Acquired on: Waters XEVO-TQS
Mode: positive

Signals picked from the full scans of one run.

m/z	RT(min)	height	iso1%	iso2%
140.218	17.96	1.6e7	-	-
233.009	17.96	1.6e7	-	-
176.080	17.96	1.4e7	-	-
147.519	17.96	1.4e7	-	-
164.809	17.96	1.4e7	-	-
106.980	17.96	1.4e7	-	-
203.040	17.96	1.4e7	-	-
200.158	17.98	1.8e7	-	-
189.080	17.98	1.7e7	-	-
174.287	17.98	1.6e7	-	-
191.129	17.98	1.6e7	-	-
190.937	17.98	1.6e7	-	-
190.873	17.98	1.5e7	-	-
116.330	17.98	1.5e7	-	-
248.954	17.98	1.4e7	-	-
174.031	18.00	1.9e7	-	-
191.193	18.00	1.9e7	-	-
174.159	18.00	1.8e7	-	-
233.137	18.00	1.5e7	-	-
175.952	18.00	1.5e7	-	-
200.222	18.00	1.4e7	-	-
95.709	18.00	1.4e7	-	-
176.721	18.00	1.3e7	-	-
195.164	18.01	1.9e7	-	-
174.479	18.01	1.6e7	-	-
189.144	18.01	1.6e7	-	-
199.966	18.01	1.5e7	-	-
217.128	18.01	1.4e7	-	-
216.936	18.03	1.6e7	-	-
217.000	18.03	1.5e7	-	-
162.888	18.05	1.6e7	-	-
249.146	18.10	1.1e7	-	-
631.455	18.10	1.0e7	-	-
778.768	18.11	1.0e7	-	-
145.149	18.15	8.2e6	-	-
162.632	18.16	9.9e6	-	-
178.898	18.18	1.2e7	-	-
110.951	18.20	1.0e7	-	-
161.223	18.20	9.4e6	-	-
160.775	18.21	1.2e7	-	-
